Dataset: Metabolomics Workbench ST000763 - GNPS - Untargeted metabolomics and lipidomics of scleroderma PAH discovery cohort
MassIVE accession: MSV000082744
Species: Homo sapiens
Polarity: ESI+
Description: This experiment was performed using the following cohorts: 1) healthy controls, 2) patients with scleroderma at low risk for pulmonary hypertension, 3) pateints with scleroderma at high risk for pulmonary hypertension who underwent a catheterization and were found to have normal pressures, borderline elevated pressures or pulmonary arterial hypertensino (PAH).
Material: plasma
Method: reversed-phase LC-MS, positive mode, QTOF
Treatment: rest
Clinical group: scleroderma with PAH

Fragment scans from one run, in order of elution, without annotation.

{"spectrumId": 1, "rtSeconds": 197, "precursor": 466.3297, "moz": [100.112, 169.022, 209.025, 223.063, 344.925, 345.024, 365.220, 405.987, 406.235, 421.262, 421.281, 431.092, 449.101, 449.127, 449.388, 466.335], "intensity": [8, 1, 1, 3, 5, 3, 3, 2, 5, 4, 2, 22, 11, 24, 4, 100]}

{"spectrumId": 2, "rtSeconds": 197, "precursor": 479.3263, "moz": [59.063, 88.077, 88.112, 89.117, 479.322], "intensity": [38, 24, 38, 8, 100]}

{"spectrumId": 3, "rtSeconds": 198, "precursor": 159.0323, "moz": [54.988, 56.965, 98.977, 159.034], "intensity": [19, 2, 100, 3]}

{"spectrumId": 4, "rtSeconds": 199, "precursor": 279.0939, "moz": [54.993, 57.074, 71.956, 77.039, 98.976, 129.073, 149.027, 158.996, 159.031, 159.062, 171.037, 201.045, 219.019, 219.049, 219.067, 219.083, 219.094, 279.098], "intensity": [3, 2, 1, 2, 77, 6, 19, 63, 27, 7, 5, 54, 10, 16, 3, 4, 8, 100]}

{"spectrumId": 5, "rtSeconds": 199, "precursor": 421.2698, "moz": [84.081, 113.000, 143.155, 154.928, 169.026, 257.000, 257.040, 298.010, 300.990, 314.004, 326.047, 338.210, 338.956, 379.211, 386.335, 403.330, 404.346, 421.272], "intensity": [3, 28, 6, 4, 100, 22, 4, 3, 3, 7, 8, 16, 4, 5, 34, 3, 22, 89]}

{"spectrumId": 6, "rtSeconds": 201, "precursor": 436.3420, "moz": [59.065, 71.087, 84.083, 88.115, 100.110, 113.137, 149.021, 167.033, 197.141, 252.135, 261.139, 261.166, 279.149, 349.202, 376.049, 391.284, 391.310, 436.336], "intensity": [2, 3, 2, 3, 1, 7, 85, 7, 8, 7, 2, 5, 25, 4, 2, 100, 2, 97]}

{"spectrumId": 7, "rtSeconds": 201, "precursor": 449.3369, "moz": [59.063, 350.341, 389.093, 389.188, 414.329, 449.336], "intensity": [51, 21, 2, 5, 2, 100]}

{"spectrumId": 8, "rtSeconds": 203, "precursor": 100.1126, "moz": [53.043, 55.058, 83.088, 100.114], "intensity": [5, 100, 76, 67]}

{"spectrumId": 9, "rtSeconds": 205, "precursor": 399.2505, "moz": [59.057, 59.064, 101.096, 174.944, 180.977, 199.076, 243.103, 256.962, 299.164, 338.967, 338.980, 339.210, 340.154, 399.256], "intensity": [1, 1, 4, 5, 1, 22, 4, 25, 38, 7, 9, 3, 3, 100]}

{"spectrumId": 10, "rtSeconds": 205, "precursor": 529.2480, "moz": [95.092, 113.095, 147.020, 276.932, 279.118, 361.087, 417.164, 529.248], "intensity": [8, 24, 5, 4, 18, 4, 9, 100]}

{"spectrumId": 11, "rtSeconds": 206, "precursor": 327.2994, "moz": [80.972, 98.985, 100.114, 113.037, 151.057, 152.063, 153.069, 174.991, 204.943, 215.025, 222.972, 233.034, 250.998, 251.056, 267.155, 310.180, 310.304, 327.298], "intensity": [23, 100, 30, 9, 10, 17, 18, 71, 14, 36, 10, 30, 38, 14, 11, 32, 12, 9]}

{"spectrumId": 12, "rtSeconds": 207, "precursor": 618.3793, "moz": [88.077, 88.114, 119.085, 133.063, 397.201, 397.227, 506.201, 531.256, 531.272, 531.295, 559.182, 618.377], "intensity": [5, 27, 2, 2, 2, 7, 1, 9, 19, 1, 1, 100]}

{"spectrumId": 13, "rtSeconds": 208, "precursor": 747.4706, "moz": [111.088, 163.116, 177.091, 184.071, 276.093, 294.098, 357.193, 438.199, 506.193, 562.258, 618.314, 674.376, 687.383, 730.441, 747.474], "intensity": [1, 4, 7, 3, 6, 4, 1, 5, 57, 45, 100, 43, 2, 27, 75]}

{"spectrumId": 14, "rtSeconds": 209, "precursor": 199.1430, "moz": [57.937, 85.945, 87.057, 97.993, 98.962, 98.977, 113.979, 115.050, 116.947, 139.087, 157.098, 157.973, 158.013, 181.127], "intensity": [10, 13, 2, 13, 31, 45, 2, 6, 21, 5, 25, 100, 35, 3]}

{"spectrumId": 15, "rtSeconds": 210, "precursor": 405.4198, "moz": [59.063, 71.089, 84.082, 149.022, 237.231, 238.932, 241.023, 262.149, 302.193, 306.191, 320.252, 321.153, 322.149, 322.192, 322.219, 387.276, 387.302, 405.421], "intensity": [2, 1, 3, 7, 6, 2, 3, 2, 2, 2, 4, 2, 7, 1, 8, 1, 2, 100]}

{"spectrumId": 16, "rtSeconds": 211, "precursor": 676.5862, "moz": [55.059, 83.085, 100.113, 101.113, 102.127, 184.074, 279.233, 498.152, 576.383, 577.337, 577.479, 591.352, 613.414, 616.176, 616.275, 616.435, 659.393, 676.588], "intensity": [1, 2, 25, 2, 1, 3, 1, 4, 2, 6, 1, 3, 1, 51, 2, 8, 2, 100]}

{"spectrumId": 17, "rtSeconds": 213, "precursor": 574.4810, "moz": [100.113, 161.133, 257.196, 277.218, 279.232, 293.252, 303.236, 311.239, 353.225, 437.341, 451.364, 473.368, 475.374, 487.380, 539.440, 539.454, 557.457, 574.476], "intensity": [5, 4, 4, 16, 13, 4, 3, 3, 3, 5, 3, 15, 5, 5, 4, 13, 100, 80]}

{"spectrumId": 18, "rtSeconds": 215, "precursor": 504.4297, "moz": [59.062, 88.076, 88.115, 102.129, 133.064, 164.081, 165.087, 428.361, 446.372, 487.288], "intensity": [4, 3, 4, 3, 6, 10, 7, 100, 58, 7]}

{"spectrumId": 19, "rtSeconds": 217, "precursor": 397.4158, "moz": [59.059, 83.090, 88.111, 100.112, 127.084, 166.131, 173.040, 240.095, 298.175, 298.311, 309.165, 310.180, 310.224, 314.169, 337.241, 338.164, 338.194, 397.413], "intensity": [3, 10, 4, 100, 3, 2, 5, 2, 3, 10, 2, 4, 6, 7, 89, 3, 4, 60]}

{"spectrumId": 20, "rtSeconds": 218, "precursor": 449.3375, "moz": [59.062, 100.110, 128.953, 238.952, 327.000, 329.023, 350.347, 366.209, 366.222, 387.315, 449.338], "intensity": [53, 1, 1, 2, 2, 2, 3, 2, 1, 1, 100]}

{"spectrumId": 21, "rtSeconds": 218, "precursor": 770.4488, "moz": [100.109, 111.041, 285.179, 431.221, 511.241, 671.348, 710.192, 710.352, 753.338, 770.459], "intensity": [4, 1, 2, 3, 3, 9, 2, 10, 2, 100]}

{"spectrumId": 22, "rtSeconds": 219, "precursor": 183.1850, "moz": [55.060, 59.064, 105.030, 124.043, 183.187], "intensity": [11, 5, 5, 7, 100]}

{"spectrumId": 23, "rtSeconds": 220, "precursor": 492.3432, "moz": [100.114, 101.108, 102.130, 251.043, 307.100, 307.127, 363.177, 419.249, 475.301, 492.338], "intensity": [11, 8, 17, 35, 5, 5, 5, 40, 88, 100]}

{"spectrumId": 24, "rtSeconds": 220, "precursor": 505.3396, "moz": [59.062, 100.113, 505.340], "intensity": [18, 3, 100]}

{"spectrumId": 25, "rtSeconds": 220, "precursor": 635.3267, "moz": [159.083, 163.113, 219.173, 223.056, 241.192, 279.118, 335.182, 353.183, 361.094, 411.074, 417.159, 467.130, 467.147, 523.202, 573.185, 579.272, 618.202, 635.327], "intensity": [1, 2, 6, 3, 2, 4, 3, 2, 5, 1, 4, 2, 5, 18, 2, 25, 2, 100]}

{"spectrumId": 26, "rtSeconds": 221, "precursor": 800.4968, "moz": [59.063, 100.112, 800.500], "intensity": [6, 12, 100]}

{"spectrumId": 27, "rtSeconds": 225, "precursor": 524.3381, "moz": [100.115, 133.064, 133.084, 184.074, 357.241, 471.425, 506.356], "intensity": [9, 26, 10, 51, 100, 15, 17]}

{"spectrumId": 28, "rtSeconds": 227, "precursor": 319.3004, "moz": [173.131, 214.950, 220.094, 220.148, 236.139, 277.163, 319.304], "intensity": [8, 9, 13, 9, 16, 4, 100]}

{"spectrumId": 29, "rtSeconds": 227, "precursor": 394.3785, "moz": [59.063, 84.087, 88.074, 88.111, 100.114, 127.085, 149.023, 150.027, 151.026, 152.035, 169.033, 195.121, 221.010, 229.936, 311.170, 377.312, 377.335, 394.379], "intensity": [96, 2, 4, 8, 10, 9, 17, 31, 18, 8, 4, 5, 5, 5, 7, 5, 10, 100]}

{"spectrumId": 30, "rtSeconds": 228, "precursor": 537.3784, "moz": [59.064, 69.034, 88.080, 88.117, 100.108, 100.117, 129.058, 147.066, 281.042, 327.952, 385.297, 403.304, 477.365, 479.202, 493.152, 519.369, 519.451, 537.380], "intensity": [3, 13, 3, 8, 2, 4, 7, 10, 6, 2, 100, 86, 3, 11, 5, 3, 11, 51]}

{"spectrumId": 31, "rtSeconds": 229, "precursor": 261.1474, "moz": [54.988, 74.094, 98.977, 99.013, 99.979, 139.002, 140.003, 141.006, 141.036, 158.994, 159.035, 160.003, 160.032, 160.038, 177.075, 200.925, 201.066, 201.086], "intensity": [11, 5, 100, 15, 21, 9, 30, 17, 6, 18, 28, 9, 10, 10, 6, 10, 17, 7]}

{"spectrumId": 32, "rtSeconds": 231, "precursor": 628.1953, "moz": [73.049, 149.046, 207.031, 223.064, 241.075, 265.016, 266.998, 281.051, 297.083, 341.019, 355.070, 371.101, 389.108, 429.089, 445.120, 593.157, 611.177, 628.194], "intensity": [3, 2, 8, 29, 2, 2, 24, 22, 7, 21, 100, 100, 3, 15, 27, 9, 6, 67]}

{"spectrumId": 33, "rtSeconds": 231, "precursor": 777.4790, "moz": [163.115, 179.107, 217.160, 219.174, 306.107, 468.213, 524.273, 592.273, 616.161, 618.188, 648.326, 648.360, 686.378, 704.398, 717.371, 717.423, 742.419, 777.483], "intensity": [5, 9, 8, 42, 4, 6, 20, 4, 4, 7, 33, 4, 4, 15, 10, 4, 5, 100]}

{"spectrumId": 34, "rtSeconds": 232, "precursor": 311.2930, "moz": [71.086, 84.083, 88.111, 101.115, 141.109, 210.159, 239.234], "intensity": [48, 99, 40, 43, 17, 62, 100]}

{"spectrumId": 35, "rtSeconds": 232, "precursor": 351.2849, "moz": [84.082, 85.038, 127.082, 151.094, 169.974, 208.104, 252.134, 252.174, 264.173, 268.163, 292.160, 309.198, 334.182, 351.286], "intensity": [49, 25, 53, 16, 52, 77, 85, 21, 43, 87, 46, 70, 24, 100]}

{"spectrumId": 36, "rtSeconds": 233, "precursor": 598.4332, "moz": [317.177, 318.176, 405.373, 414.268, 429.380, 443.383, 447.386, 538.194, 538.253, 545.370, 545.387, 545.489, 563.477, 563.499, 580.231, 581.416, 581.514, 598.426], "intensity": [6, 3, 100, 2, 8, 2, 7, 2, 6, 5, 5, 11, 2, 3, 2, 5, 14, 67]}

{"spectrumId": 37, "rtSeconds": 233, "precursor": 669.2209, "moz": [59.060, 59.067, 219.178, 669.228], "intensity": [11, 9, 6, 100]}

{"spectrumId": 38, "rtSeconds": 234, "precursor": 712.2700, "moz": [100.112, 101.119, 135.064, 695.340, 712.277], "intensity": [16, 3, 2, 5, 100]}

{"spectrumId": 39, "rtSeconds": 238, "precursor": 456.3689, "moz": [83.086, 127.080, 175.149, 333.300, 333.329, 344.938, 351.327, 379.319, 395.364, 421.065, 439.340], "intensity": [5, 27, 16, 11, 60, 33, 45, 35, 24, 24, 100]}

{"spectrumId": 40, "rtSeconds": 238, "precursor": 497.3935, "moz": [59.060, 59.065], "intensity": [33, 100]}

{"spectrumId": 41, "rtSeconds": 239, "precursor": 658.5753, "moz": [100.114, 101.117, 598.420, 598.451, 641.435, 658.577], "intensity": [24, 2, 58, 6, 6, 100]}

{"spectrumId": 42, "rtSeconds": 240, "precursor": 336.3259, "moz": [83.090, 84.087, 88.111, 100.114, 133.102, 157.046, 253.126, 264.186, 294.214, 319.077, 319.182, 319.301], "intensity": [11, 16, 16, 43, 13, 15, 19, 9, 100, 10, 21, 31]}

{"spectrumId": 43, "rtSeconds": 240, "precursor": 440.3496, "moz": [57.074, 71.087, 83.085, 88.114, 89.061, 95.089, 100.114, 107.075, 123.090, 127.149, 180.984, 198.995, 303.288, 387.362, 423.303, 423.327, 423.343, 440.346], "intensity": [4, 2, 4, 10, 12, 2, 26, 12, 2, 1, 7, 4, 100, 4, 6, 19, 9, 47]}

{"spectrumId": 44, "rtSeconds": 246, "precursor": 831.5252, "moz": [88.076, 100.112, 101.112, 184.066, 750.466, 771.420, 831.517], "intensity": [19, 17, 6, 8, 11, 23, 100]}

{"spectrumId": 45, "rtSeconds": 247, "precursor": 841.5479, "moz": [100.112, 143.153, 184.073, 219.169, 219.186, 276.193, 461.134, 737.397, 742.422, 742.480, 779.207, 781.348, 781.384, 781.423, 781.510, 781.555, 823.547, 841.550], "intensity": [6, 2, 3, 1, 2, 2, 2, 1, 7, 1, 2, 4, 3, 1, 2, 1, 3, 100]}

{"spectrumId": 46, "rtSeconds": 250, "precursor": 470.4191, "moz": [55.056, 83.089, 88.121, 100.113, 101.110, 167.072, 351.255, 393.247, 410.286, 410.306, 435.402, 453.253, 470.425], "intensity": [2, 7, 1, 53, 5, 3, 32, 3, 10, 6, 1, 3, 100]}

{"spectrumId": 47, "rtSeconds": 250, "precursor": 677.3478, "moz": [59.065, 558.175, 558.196, 573.195, 615.205, 616.196, 617.135, 617.181, 617.413, 618.200, 677.348], "intensity": [11, 5, 1, 3, 7, 5, 3, 71, 3, 3, 100]}

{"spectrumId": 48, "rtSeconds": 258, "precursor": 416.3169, "moz": [88.074, 88.114, 100.109, 107.051, 119.088, 135.079, 191.149, 193.122, 255.205, 287.161, 343.226, 356.109, 374.171, 399.188, 399.243, 399.287, 399.319, 416.322], "intensity": [22, 83, 22, 9, 14, 53, 24, 22, 12, 47, 69, 47, 11, 25, 100, 11, 26, 69]}

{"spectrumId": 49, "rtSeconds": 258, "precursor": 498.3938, "moz": [100.112, 199.073, 299.164, 344.945, 372.971, 378.280, 384.991, 399.248, 403.015, 413.278, 463.126, 498.399], "intensity": [31, 30, 15, 21, 68, 15, 20, 100, 38, 8, 11, 11]}

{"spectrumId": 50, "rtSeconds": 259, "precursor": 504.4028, "moz": [55.057, 83.087, 88.118, 100.112, 114.096, 149.027, 167.034, 194.099, 417.237, 504.410], "intensity": [2, 1, 1, 58, 7, 1, 1, 6, 9, 100]}

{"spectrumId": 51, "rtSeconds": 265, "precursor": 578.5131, "moz": [100.113, 279.230, 281.247, 360.325, 405.379, 419.394, 458.287, 461.370, 479.379, 516.254, 518.310, 525.459, 527.229, 543.471, 560.463, 561.373, 561.485, 578.510], "intensity": [4, 4, 3, 8, 3, 3, 6, 4, 4, 3, 15, 9, 4, 29, 7, 5, 100, 45]}

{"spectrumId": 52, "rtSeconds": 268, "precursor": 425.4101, "moz": [70.066, 88.077, 88.114, 100.111, 149.024, 239.147, 240.149, 244.912, 338.197, 365.197, 425.410], "intensity": [4, 100, 70, 2, 1, 4, 2, 2, 2, 3, 56]}

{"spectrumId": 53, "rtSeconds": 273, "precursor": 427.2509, "moz": [88.110, 100.109, 101.113, 101.121, 164.986, 178.993, 179.005, 246.891, 247.060, 289.933, 322.954, 323.013, 339.031, 427.251], "intensity": [2, 9, 4, 4, 16, 13, 26, 3, 12, 7, 7, 7, 6, 100]}

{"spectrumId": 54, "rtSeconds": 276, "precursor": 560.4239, "moz": [88.076, 88.111, 102.092, 473.321, 560.427], "intensity": [3, 16, 4, 37, 100]}

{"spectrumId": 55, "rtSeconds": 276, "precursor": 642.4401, "moz": [224.056, 225.059, 280.115, 337.189, 338.187, 385.298, 456.131, 457.143, 505.361, 511.194, 512.192, 513.197, 568.257, 569.257, 624.322, 625.321, 625.397, 625.426], "intensity": [1, 1, 1, 1, 1, 1, 3, 1, 1, 3, 8, 10, 5, 13, 5, 100, 2, 1]}

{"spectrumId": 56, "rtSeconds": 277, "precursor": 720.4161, "moz": [83.087, 100.114, 509.182, 565.247, 621.310, 718.117, 720.413], "intensity": [1, 16, 1, 1, 15, 1, 100]}

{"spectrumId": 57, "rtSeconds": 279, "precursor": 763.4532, "moz": [143.117, 143.154, 621.316, 643.292, 703.301, 721.313, 763.453], "intensity": [10, 100, 2, 3, 19, 2, 42]}

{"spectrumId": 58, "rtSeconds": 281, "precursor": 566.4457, "moz": [205.043, 215.142, 216.149, 223.052, 224.058, 241.061, 242.064, 272.211, 279.112, 280.119, 335.181, 336.179, 397.059, 398.064, 453.125, 454.127, 509.188, 510.190], "intensity": [2, 2, 3, 13, 10, 2, 2, 5, 8, 7, 3, 7, 2, 4, 9, 19, 17, 100]}

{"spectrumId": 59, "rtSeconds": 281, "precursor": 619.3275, "moz": [335.171, 431.137, 602.342], "intensity": [56, 42, 100]}

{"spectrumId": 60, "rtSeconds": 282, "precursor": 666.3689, "moz": [223.051, 271.205, 279.114, 335.178, 433.156, 453.123, 509.186, 565.246, 621.311, 666.369], "intensity": [2, 1, 2, 3, 3, 3, 12, 9, 100, 92]}

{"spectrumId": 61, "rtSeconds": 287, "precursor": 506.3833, "moz": [70.068, 88.077, 88.114, 100.111, 116.110, 179.979, 200.933, 335.203, 363.215, 377.104, 407.241, 433.264, 446.248, 446.373, 453.214, 471.226, 488.373, 489.220], "intensity": [1, 40, 100, 2, 1, 2, 2, 2, 1, 12, 1, 1, 2, 2, 2, 6, 1, 2]}

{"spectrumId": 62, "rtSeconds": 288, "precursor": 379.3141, "moz": [171.074, 173.098, 201.042, 214.954, 236.103, 236.144, 254.152, 256.968, 257.000, 257.028, 258.956, 279.093, 280.097, 280.209, 296.166, 319.003, 361.227, 379.320], "intensity": [2, 2, 4, 16, 2, 7, 2, 2, 3, 2, 3, 7, 17, 3, 5, 2, 2, 100]}

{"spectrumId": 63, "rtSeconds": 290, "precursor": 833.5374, "moz": [163.112, 213.170, 219.174, 324.118, 380.182, 486.222, 542.287, 580.343, 598.349, 648.328, 704.346, 704.397, 760.448, 760.485, 770.508, 798.526, 816.514, 833.545], "intensity": [1, 2, 33, 4, 8, 4, 19, 1, 20, 4, 2, 8, 19, 4, 1, 1, 66, 100]}

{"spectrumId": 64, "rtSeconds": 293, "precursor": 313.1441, "moz": [91.055, 149.023, 158.094, 205.080, 271.169, 294.913, 313.148], "intensity": [83, 100, 4, 39, 5, 5, 62]}

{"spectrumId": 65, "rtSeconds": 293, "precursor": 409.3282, "moz": [57.075, 149.025, 150.027, 150.068, 247.891, 279.192, 392.283, 392.300, 409.327], "intensity": [5, 100, 48, 8, 16, 16, 81, 19, 63]}

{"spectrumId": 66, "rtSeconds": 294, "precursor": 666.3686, "moz": [223.052, 279.111, 335.182, 433.165, 453.120, 509.187, 565.244, 565.281, 621.307, 664.238, 666.368], "intensity": [1, 3, 4, 3, 2, 10, 5, 1, 100, 2, 94]}

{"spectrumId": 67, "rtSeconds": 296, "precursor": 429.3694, "moz": [59.062, 88.113, 100.113, 102.132, 165.089, 324.991, 429.368], "intensity": [7, 6, 3, 6, 100, 17, 95]}

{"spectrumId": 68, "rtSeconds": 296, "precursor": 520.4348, "moz": [84.080, 88.078, 88.115, 100.114, 101.122, 102.130, 133.085, 503.302, 520.435], "intensity": [8, 31, 62, 36, 6, 4, 2, 40, 100]}

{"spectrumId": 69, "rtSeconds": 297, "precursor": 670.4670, "moz": [105.075, 119.084, 239.237, 385.292, 501.383, 519.353, 519.368, 519.379, 607.462, 610.337, 625.387, 625.440, 653.286, 653.396, 653.429, 653.448, 653.479, 670.461], "intensity": [2, 14, 5, 14, 2, 6, 7, 8, 4, 13, 10, 7, 3, 1, 9, 29, 18, 100]}

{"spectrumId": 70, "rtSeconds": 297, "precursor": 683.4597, "moz": [59.060, 509.183, 510.189, 511.194, 545.267, 545.305, 603.206, 621.238, 621.310, 621.409, 622.275, 622.330, 623.238, 623.294, 623.325, 623.429, 647.295, 683.462], "intensity": [4, 2, 9, 11, 16, 6, 5, 4, 9, 2, 5, 8, 14, 15, 60, 12, 1, 100]}

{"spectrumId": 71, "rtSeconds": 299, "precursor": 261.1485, "moz": [54.990, 98.976, 99.981, 158.995, 159.037, 160.036, 201.063, 220.057, 244.119], "intensity": [11, 100, 17, 29, 8, 13, 5, 37, 16]}

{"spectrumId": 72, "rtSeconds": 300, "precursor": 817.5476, "moz": [163.112, 179.107, 219.175, 364.188, 470.226, 503.288, 508.286, 526.293, 576.265, 582.351, 632.333, 670.368, 688.390, 713.498, 744.460, 757.545, 800.519, 817.547], "intensity": [8, 5, 25, 7, 11, 2, 2, 14, 6, 6, 20, 2, 56, 5, 24, 2, 21, 100]}

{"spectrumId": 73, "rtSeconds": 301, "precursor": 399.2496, "moz": [55.058, 59.066, 83.086, 88.110, 199.073, 256.954, 256.965, 279.043, 299.161, 299.178, 338.963, 338.978], "intensity": [2, 12, 9, 12, 65, 5, 10, 11, 66, 11, 100, 15]}

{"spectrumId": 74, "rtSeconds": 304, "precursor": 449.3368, "moz": [59.063, 100.117, 432.166, 449.337], "intensity": [61, 1, 9, 100]}
